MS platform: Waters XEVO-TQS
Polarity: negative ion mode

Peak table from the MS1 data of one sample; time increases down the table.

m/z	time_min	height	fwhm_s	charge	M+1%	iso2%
283.267	4.72	1.5e6	18	-	-	-
232.874	4.72	1.4e6	14	-	-	-
269.180	4.76	2.1e6	14	-	-	-
263.353	4.76	1.7e6	14	-	-	-
219.170	4.76	1.3e6	12	-	-	-
292.615	4.79	4.2e6	14	-	-	-
213.087	4.79	2.2e6	18	-	-	-
310.864	4.79	1.9e6	35	-	-	-
269.116	4.79	1.5e6	14	-	-	-
218.722	4.79	1.4e6	14	-	-	-
147.834	4.79	1.3e6	12	-	-	-
362.856	4.79	9.5e5	20	-	-	-
228.007	4.83	3.9e6	35	-	-	-
236.139	4.83	3.1e6	18	-	-	-
172.873	4.83	1.9e6	43	-	-	-
236.651	4.83	1.8e6	10	-	-	-
283.331	4.83	1.5e6	14	-	-	-
297.226	4.83	1.5e6	27	-	-	-
228.327	4.86	2.6e6	39	-	-	-
94.617	4.86	2.1e6	14	-	-	-
324.695	4.86	1.8e6	49	-	-	-
228.391	4.86	1.7e6	49	-	-	-
215.712	4.89	1.2e6	22	-	-	-
339.229	4.93	1.5e6	31	-	-	-
430.852	4.93	1.4e6	14	-	-	-
60.866	4.93	1.2e6	12	-	-	-
61.058	4.93	9.9e5	14	-	-	-
336.924	4.96	1.5e6	14	-	-	-
255.029	4.96	1.3e6	51	-	-	-
337.052	4.96	1.2e6	16	-	-	-
283.459	4.96	1.2e6	16	-	-	-
228.775	4.96	9.4e5	24	-	-	-
95.001	5.00	2.4e6	88	-	-	-
95.257	5.00	2.0e6	27	-	-	-
254.901	5.00	1.4e6	106	-	-	-
218.658	5.03	1.7e6	24	-	-	-
432.836	5.03	1.2e6	27	-	-	-
215.776	5.03	1.1e6	22	-	-	-
216.097	5.03	1.0e6	8	-	-	-
227.495	5.06	2.1e6	18	-	-	-
296.906	5.06	1.9e6	47	-	-	-
337.116	5.06	1.5e6	14	-	-	-
215.969	5.06	9.1e5	20	-	-	-
325.335	5.10	3.5e6	8	-	-	-
212.703	5.10	2.6e6	12	-	-	-
325.527	5.10	1.6e6	47	-	-	-
316.755	5.10	1.5e6	22	-	-	-
127.021	5.10	1.4e6	33	-	-	-
254.709	5.10	1.3e6	18	-	-	-
215.520	5.10	1.0e6	16	-	-	-
341.022	5.13	4.2e6	10	-	-	-
340.702	5.13	3.5e6	8	-	-	-
340.894	5.13	2.2e6	16	-	-	-
218.978	5.13	2.1e6	22	-	-	-
228.071	5.17	3.3e6	71	-	-	-
95.065	5.17	2.2e6	86	-	-	-
297.162	5.17	1.9e6	47	-	-	-
95.193	5.17	1.9e6	53	-	-	-
283.139	5.17	1.6e6	16	-	-	-
269.308	5.17	1.5e6	14	-	-	-
255.093	5.17	1.1e6	14	-	-	-
341.342	5.17	1.1e6	8	-	-	-
94.937	5.20	2.5e6	94	-	-	-
255.349	5.20	1.8e6	43	-	-	-
325.399	5.20	1.7e6	29	-	-	-
313.105	5.20	1.6e6	16	-	-	-
126.957	5.23	1.7e6	45	-	-	-
341.086	5.23	1.6e6	10	-	-	-
94.873	5.27	2.9e6	49	-	-	-
310.928	5.27	2.3e6	14	-	-	-
296.649	5.27	1.8e6	33	-	-	-
62.019	5.30	7.4e6	71	-	-	-
318.868	5.30	5.5e6	10	-	-	-
318.740	5.30	4.0e6	10	-	-	-
319.188	5.30	3.5e6	8	-	-	-
364.904	5.30	1.8e6	22	-	-	-
362.663	5.30	1.8e6	39	-	-	-
283.203	5.30	1.7e6	53	-	-	-
363.112	5.30	1.7e6	14	-	-	-
126.637	5.30	1.6e6	22	-	-	-
212.767	5.30	1.5e6	12	-	-	-
362.535	5.30	1.4e6	18	-	-	-
364.840	5.30	1.3e6	24	-	-	-
190.803	5.30	9.6e5	20	-	-	-
228.135	5.34	3.3e6	24	-	-	-
296.777	5.34	1.9e6	39	-	-	-
362.599	5.34	1.5e6	14	-	-	-
362.856	5.34	1.2e6	20	-	-	-
310.864	5.34	1.2e6	16	-	-	-
61.827	5.37	6.4e6	61	-	-	-
362.919	5.37	2.0e6	20	-	-	-
311.184	5.37	1.4e6	39	-	-	-
277.120	5.37	1.0e6	12	-	-	-
136.051	5.40	3.6e6	51	-	-	-
147.386	5.40	1.0e6	8	-	-	-
62.083	5.44	7.5e6	57	-	-	-
213.279	5.44	1.9e6	20	-	-	-
288.838	5.44	1.6e6	20	-	-	-
215.712	5.44	1.5e6	16	-	-	-
325.591	5.44	9.7e5	12	-	-	-
